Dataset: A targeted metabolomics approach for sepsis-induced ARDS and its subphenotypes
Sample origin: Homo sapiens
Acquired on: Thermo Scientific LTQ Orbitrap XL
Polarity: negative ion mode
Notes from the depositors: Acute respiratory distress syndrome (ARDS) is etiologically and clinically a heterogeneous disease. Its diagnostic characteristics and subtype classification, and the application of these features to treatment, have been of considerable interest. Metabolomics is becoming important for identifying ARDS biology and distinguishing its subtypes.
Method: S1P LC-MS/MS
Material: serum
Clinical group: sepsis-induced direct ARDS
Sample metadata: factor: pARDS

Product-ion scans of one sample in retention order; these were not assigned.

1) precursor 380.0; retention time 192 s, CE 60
66.0   8, 77.6   10, 77.6   11, 77.6   11, 93.9   9
93.9   13, 94.0   11, 102.1   12, 102.1   8, 106.1   10
106.1   17, 116.0   12, 116.0   17, 116.0   13, 121.0   16
132.9   8, 146.8   10, 146.8   17, 146.8   11, 175.0   100
191.7   8, 221.1   10, 253.1   22, 265.1   9, 311.1   27
311.1   9, 321.1   20, 375.8   10

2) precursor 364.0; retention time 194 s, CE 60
66.0   31, 77.6   37, 77.6   49, 77.6   44, 93.9   39
93.9   50, 94.0   47, 102.1   40, 102.1   38, 103.0   31
106.1   68, 116.0   39, 116.0   65, 116.0   46, 146.8   66
159.0   100, 164.9   35, 246.1   72, 259.1   33, 307.1   48
319.2   47, 349.2   31, 362.2   48, 364.2   59

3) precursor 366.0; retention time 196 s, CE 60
66.0   35, 77.6   41, 77.6   42, 77.6   36, 79.0   38
92.9   69, 93.9   42, 93.9   54, 93.9   44, 94.9   37
100.0   33, 102.1   48, 103.0   49, 106.1   38, 106.1   69
113.0   33, 115.9   52, 116.0   70, 116.0   48, 146.7   44
146.8   66, 169.0   35, 246.1   56, 307.1   100, 349.2   39
364.2   38, 364.2   64, 366.2   42

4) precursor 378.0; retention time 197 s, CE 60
77.6   11, 93.9   17, 93.9   13, 102.1   11, 103.0   12
105.0   18, 106.1   11, 106.1   21, 115.9   14, 116.0   19
116.0   12, 121.0   32, 141.1   12, 146.7   14, 146.8   20
146.8   12, 169.0   26, 175.0   100, 219.1   14, 251.1   50
253.1   34, 309.0   28, 311.1   42, 321.1   53, 375.7   13
376.2   14, 376.2   81

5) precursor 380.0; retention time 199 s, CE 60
66.0   8, 89.0   10, 93.9   9, 100.0   8, 102.1   8
103.0   12, 106.1   14, 108.0   8, 115.9   8, 116.0   8
116.0   13, 116.0   10, 121.0   58, 141.1   30, 146.8   13
175.0   100, 177.1   9, 179.0   9, 221.1   24, 245.1   15
251.1   10, 253.1   52, 311.1   71, 312.1   8, 313.1   8
321.1   91, 322.1   10, 375.7   8

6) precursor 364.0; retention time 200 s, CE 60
77.6   51, 77.6   56, 77.6   53, 79.0   42, 92.9   43
93.9   58, 93.9   54, 102.1   51, 102.1   44, 103.0   47
106.1   78, 115.9   47, 116.0   79, 116.0   59, 146.8   76
146.8   46, 159.0   89, 237.1   59, 246.1   79, 307.1   78
319.2   71, 362.2   41, 364.2   60, 364.2   100

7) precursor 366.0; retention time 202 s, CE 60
66.0   38, 77.6   37, 77.6   37, 79.0   61, 92.9   43
93.9   52, 93.9   39, 102.1   38, 102.1   36, 103.0   36
106.1   56, 115.9   41, 116.0   56, 116.0   37, 146.8   54
246.1   59, 247.1   63, 291.1   67, 307.1   89, 349.2   50
364.2   94, 364.2   100, 366.2   36

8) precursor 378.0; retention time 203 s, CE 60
89.0   15, 93.9   9, 93.9   9, 102.1   8, 103.0   15
106.1   9, 106.1   8, 115.9   9, 116.0   9, 121.0   56
141.1   24, 146.7   9, 146.8   10, 169.0   10, 175.0   27
177.1   10, 221.1   21, 236.1   8, 245.1   15, 253.1   57
311.1   75, 321.1   100, 375.2   16, 376.2   14, 376.2   36

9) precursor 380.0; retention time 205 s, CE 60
77.6   5, 89.0   8, 93.9   6, 93.9   5, 103.0   16
106.1   8, 115.9   8, 116.0   6, 121.0   37, 141.1   13
146.7   9, 175.0   16, 177.1   9, 185.2   5, 221.1   28
245.1   10, 253.1   75, 254.1   9, 311.1   100, 312.1   11
321.1   43, 322.1   6, 375.7   6

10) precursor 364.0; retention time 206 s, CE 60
77.6   18, 79.0   21, 93.9   19, 106.1   21, 115.9   23
116.0   22, 116.0   16, 146.7   20, 146.7   19, 177.1   16
221.1   22, 221.2   23, 222.2   63, 236.1   42, 237.1   100
246.1   23, 253.1   17, 269.1   32, 294.2   53, 307.1   33
319.2   24, 364.2   38, 364.2   53

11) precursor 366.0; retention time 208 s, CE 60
77.6   30, 77.6   35, 77.6   29, 79.0   46, 93.9   30
93.9   40, 93.9   30, 102.1   32, 103.0   37, 106.1   49
115.9   31, 115.9   49, 116.0   38, 146.7   30, 146.8   51
146.8   31, 221.1   34, 246.1   46, 247.1   55, 265.1   27
291.1   50, 307.1   100, 349.2   48, 364.2   74, 364.2   99
366.2   38

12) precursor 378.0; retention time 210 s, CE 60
77.6   14, 77.6   17, 77.6   14, 86.7   12, 93.9   19
93.9   16, 102.1   15, 102.1   12, 103.0   15, 105.0   14
106.1   13, 106.1   27, 115.9   15, 115.9   25, 116.0   17
121.0   13, 146.7   12, 146.7   24, 146.8   14, 169.0   22
175.0   100, 221.1   27, 253.1   63, 311.1   83, 321.1   12
375.6   12, 376.2   44, 376.2   34, 378.2   13

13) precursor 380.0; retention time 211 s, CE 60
66.0   9, 77.6   8, 77.6   8, 77.6   7, 93.9   7
93.9   8, 93.9   6, 102.1   7, 103.0   10, 106.1   7
106.1   11, 106.1   7, 115.9   9, 115.9   8, 115.9   12
116.0   9, 121.0   9, 146.7   12, 171.1   13, 175.0   100
185.2   15, 221.1   17, 253.1   38, 311.1   49, 311.2   10
321.1   15, 375.6   6, 378.2   7

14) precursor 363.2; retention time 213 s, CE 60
77.6   20, 79.0   36, 92.9   34, 93.9   22, 93.9   26
93.9   21, 102.1   21, 103.0   30, 106.1   36, 113.0   26
115.9   22, 115.9   34, 116.0   24, 146.7   35, 159.0   52
191.7   17, 246.1   38, 297.2   17, 307.1   53, 319.2   45
349.2   21, 363.1   20, 363.2   100

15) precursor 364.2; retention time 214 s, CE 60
66.0   16, 79.0   57, 92.9   30, 93.9   16, 94.9   21
96.9   15, 100.0   14, 102.1   14, 103.0   29, 106.1   17
106.1   21, 106.1   19, 115.9   14, 115.9   18, 115.9   19
116.0   19, 116.0   15, 146.7   15, 146.7   16, 146.7   18
246.1   26, 297.2   17, 307.1   72, 329.2   21, 349.2   36
364.2   100

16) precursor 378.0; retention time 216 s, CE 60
66.0   7, 77.6   8, 79.0   8, 93.9   7, 93.9   8
93.9   8, 93.9   7, 102.1   8, 105.0   13, 106.1   11
113.0   7, 115.9   8, 115.9   9, 115.9   10, 116.0   9
146.7   11, 169.0   21, 175.0   100, 311.1   8, 311.2   10
321.1   7, 375.6   8, 376.2   18, 376.3   20, 378.2   14
378.2   13

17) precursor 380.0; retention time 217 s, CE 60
66.0   7, 77.6   8, 77.6   10, 77.6   11, 93.9   9
93.9   13, 93.9   11, 102.1   10, 102.1   8, 102.1   10
106.1   7, 106.1   16, 106.1   8, 115.9   10, 115.9   15
116.0   12, 146.7   9, 146.7   14, 146.8   9, 175.0   100
221.1   6, 245.0   8, 253.1   7, 311.2   10, 321.1   10
375.6   8, 378.2   16, 378.2   13

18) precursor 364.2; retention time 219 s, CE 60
77.6   15, 77.6   15, 77.6   16, 79.0   34, 92.9   13
93.9   15, 93.9   19, 93.9   15, 102.1   16, 103.0   16
106.1   24, 113.0   25, 115.9   17, 115.9   25, 116.0   20
146.7   24, 146.8   13, 159.0   29, 177.1   26, 191.6   13
221.1   23, 246.1   25, 267.1   16, 297.2   14, 307.1   36
319.2   43, 349.2   30, 362.2   16, 364.2   100

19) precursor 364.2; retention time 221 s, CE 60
77.6   15, 77.6   16, 77.6   16, 79.0   55, 92.9   21
93.9   21, 93.9   15, 102.0   17, 102.1   14, 103.0   16
106.1   26, 106.1   14, 115.9   16, 115.9   24, 115.9   15
146.7   23, 177.2   15, 297.2   22, 307.1   82, 319.2   40
320.2   14, 349.2   44, 364.2   100

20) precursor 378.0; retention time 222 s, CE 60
77.6   13, 77.6   18, 77.6   13, 79.0   18, 86.7   10
93.9   14, 93.9   17, 93.9   15, 100.0   10, 102.0   16
102.1   14, 105.0   13, 106.1   23, 115.9   16, 115.9   23
115.9   16, 146.7   23, 146.7   12, 161.0   11, 169.0   31
175.0   100, 267.1   11, 311.2   20, 340.2   16, 375.6   12
376.2   15, 376.2   22, 378.2   32, 378.2   23

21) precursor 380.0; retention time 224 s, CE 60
66.0   6, 77.6   8, 77.6   8, 79.0   8, 93.9   6
93.9   7, 93.9   7, 93.9   8, 100.0   6, 106.1   6
106.1   8, 106.1   12, 106.1   6, 108.0   6, 115.9   6
115.9   8, 115.9   10, 115.9   10, 146.7   12, 146.7   9
175.0   100, 191.6   6, 287.1   7, 291.1   9, 311.2   13
375.6   7, 378.2   31, 378.2   11

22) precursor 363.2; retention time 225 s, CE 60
77.6   8, 79.0   25, 92.9   9, 93.9   8, 93.9   10
102.1   8, 103.0   9, 106.1   12, 113.0   14, 115.9   11
115.9   9, 142.0   8, 146.7   11, 146.7   8, 159.0   19
161.0   14, 246.1   8, 277.1   10, 297.2   10, 307.1   22
319.2   47, 320.2   11, 349.2   9, 363.2   100

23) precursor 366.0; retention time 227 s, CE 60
77.6   15, 79.0   62, 92.9   24, 93.9   12, 93.9   15
102.0   13, 103.0   18, 106.1   21, 115.9   12, 115.9   20
142.0   13, 146.7   19, 161.0   15, 163.0   20, 177.2   11
206.9   11, 246.1   11, 277.1   12, 297.2   21, 307.1   76
319.2   13, 320.2   24, 329.2   12, 349.2   47, 364.2   17
364.2   100, 366.2   49

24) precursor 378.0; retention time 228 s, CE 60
77.6   6, 77.6   6, 79.0   13, 86.7   5, 93.9   6
93.9   9, 93.9   6, 102.1   6, 105.0   12, 106.1   6
106.1   11, 106.1   6, 113.0   6, 115.9   7, 115.9   11
115.9   7, 146.7   6, 146.7   10, 146.7   6, 163.0   5
169.0   14, 175.0   100, 191.6   5, 311.2   14, 375.6   6
376.2   11, 376.2   10, 378.2   30, 378.2   14

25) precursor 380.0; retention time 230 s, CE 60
66.0   4, 77.6   4, 77.6   5, 77.6   5, 79.0   6
86.7   4, 93.9   5, 93.9   6, 93.9   4, 96.9   4
102.1   4, 106.1   5, 106.1   8, 106.1   5, 115.9   5
115.9   8, 115.9   6, 146.7   9, 146.7   5, 163.0   4
175.0   100, 233.1   6, 242.9   5, 245.0   5, 311.2   17
375.6   5, 378.2   20, 378.2   16

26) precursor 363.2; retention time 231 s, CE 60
77.6   10, 79.0   37, 92.9   12, 93.9   10, 93.9   9
102.0   9, 102.1   8, 106.1   13, 113.0   10, 115.9   11
115.9   11, 146.7   13, 146.7   9, 159.0   22, 161.0   12
246.1   10, 297.2   14, 307.1   28, 319.2   56, 320.2   10
349.2   15, 363.2   100

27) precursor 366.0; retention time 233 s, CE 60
66.0   7, 77.6   8, 79.0   60, 92.9   17, 93.9   9
93.9   7, 94.9   7, 103.0   16, 106.1   14, 115.9   10
115.9   8, 146.7   10, 246.1   8, 277.1   9, 297.2   23
307.1   80, 308.1   8, 320.2   7, 349.2   45, 364.2   100
366.2   47

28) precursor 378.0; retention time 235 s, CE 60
77.6   7, 77.6   7, 79.0   16, 93.9   7, 93.9   9
93.9   6, 102.0   7, 105.0   14, 106.1   10, 113.0   6
115.9   6, 115.9   11, 115.9   7, 146.7   11, 161.0   6
163.0   7, 169.0   13, 175.0   100, 191.6   5, 242.9   7
309.2   8, 311.2   23, 375.5   6, 376.2   15, 376.3   7
378.2   7, 378.2   27

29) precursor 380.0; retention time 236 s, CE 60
66.0   6, 77.6   4, 77.6   6, 77.6   5, 79.0   12
93.9   5, 93.9   6, 93.9   6, 102.0   6, 102.0   6
106.1   5, 106.1   9, 115.9   5, 115.9   5, 115.9   8
115.9   7, 115.9   6, 146.7   8, 146.7   7, 163.0   5
175.0   100, 233.1   18, 245.0   7, 311.2   25, 312.2   4
375.5   6, 378.2   28

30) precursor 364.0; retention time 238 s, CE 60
79.0   38, 93.9   6, 106.1   10, 113.0   12, 115.9   6
115.9   9, 115.9   7, 146.7   8, 159.0   12, 161.0   6
177.1   10, 214.1   25, 246.1   9, 277.1   15, 278.1   7
297.2   12, 307.1   30, 319.2   9, 349.2   16, 364.2   100

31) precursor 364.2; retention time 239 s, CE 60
66.0   5, 77.6   6, 77.6   6, 79.0   55, 93.9   6
93.9   5, 100.0   5, 102.1   5, 106.1   10, 106.1   6
115.9   5, 115.9   9, 115.9   6, 146.7   5, 146.7   9
146.7   6, 246.1   7, 297.2   12, 307.1   70, 308.1   7
349.2   36, 364.2   100

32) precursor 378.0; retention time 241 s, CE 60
66.0   12, 79.0   44, 93.9   11, 93.9   11, 100.0   10
102.0   11, 106.1   19, 115.9   12, 115.9   14, 115.9   14
115.9   11, 115.9   11, 115.9   11, 146.7   12, 146.7   16
146.7   11, 161.0   15, 163.0   19, 169.0   16, 175.0   100
277.1   16, 278.1   17, 309.2   15, 311.2   57, 375.5   12
376.2   31, 376.3   13, 378.2   70

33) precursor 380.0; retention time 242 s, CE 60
77.6   9, 77.6   9, 77.6   8, 79.0   21, 93.9   9
93.9   10, 93.9   8, 100.0   6, 102.0   10, 102.0   8
106.1   9, 106.1   10, 106.1   7, 115.9   8, 115.9   12
115.9   9, 146.6   7, 146.7   12, 163.0   8, 175.0   100
205.1   6, 233.1   43, 311.2   46, 312.2   7, 375.5   6
378.2   59, 380.3   6

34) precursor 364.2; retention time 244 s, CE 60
77.6   5, 77.6   5, 79.0   37, 93.9   4, 93.9   6
93.9   4, 102.0   5, 106.1   7, 113.0   8, 115.9   4
115.9   7, 115.9   5, 146.7   7, 159.0   10, 161.0   4
214.1   14, 246.1   6, 277.1   7, 297.2   9, 307.1   14
319.2   5, 335.2   5, 349.2   10, 362.2   6, 364.2   100

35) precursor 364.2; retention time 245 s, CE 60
77.6   5, 77.6   4, 79.0   56, 86.7   3, 92.9   6
93.9   5, 102.0   4, 103.0   6, 106.1   6, 115.9   6
115.9   5, 146.7   6, 246.1   4, 297.2   15, 307.1   64
308.1   5, 349.2   44, 350.2   4, 364.2   100

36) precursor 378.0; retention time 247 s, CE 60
77.6   9, 77.6   8, 79.0   37, 93.9   7, 93.9   10
93.9   7, 102.0   8, 102.0   8, 105.0   14, 106.1   11
115.9   7, 115.9   12, 115.9   9, 146.7   11, 161.0   9
163.0   15, 169.0   14, 175.0   100, 241.2   7, 309.2   13
311.2   39, 375.5   7, 376.2   31, 378.2   65

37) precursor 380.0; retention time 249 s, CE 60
77.6   6, 77.6   7, 77.6   6, 79.0   26, 93.9   6
93.9   7, 102.0   8, 102.0   5, 106.0   5, 106.1   9
106.1   5, 115.9   6, 115.9   8, 115.9   7, 146.7   9
146.7   5, 175.0   100, 233.1   6, 245.0   6, 311.2   48
312.2   8, 378.2   62, 380.3   5

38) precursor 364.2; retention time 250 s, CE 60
77.6   3, 77.6   3, 79.0   37, 93.9   4, 93.9   3
97.0   4, 102.0   3, 102.0   3, 103.0   3, 106.0   3
106.1   4, 113.0   3, 115.9   3, 115.9   4, 115.9   4
146.7   5, 159.0   9, 205.1   10, 246.1   3, 249.1   14
295.2   9, 297.2   6, 305.2   3, 307.1   9, 349.2   4
364.2   100

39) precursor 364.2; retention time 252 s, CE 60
79.0   57, 92.9   6, 93.9   3, 97.0   4, 103.0   4
106.1   4, 115.9   4, 115.9   3, 146.7   4, 297.2   13
307.1   81, 308.1   5, 308.1   5, 349.2   45, 350.2   4
350.2   4, 364.2   100

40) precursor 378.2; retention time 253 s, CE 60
77.6   9, 77.6   9, 79.0   55, 93.9   9, 102.0   9
105.0   14, 106.1   12, 115.9   13, 115.9   8, 146.7   12
161.0   19, 163.0   31, 169.0   34, 175.0   68, 241.2   11
309.2   15, 311.2   26, 375.2   14, 376.2   44, 378.2   100
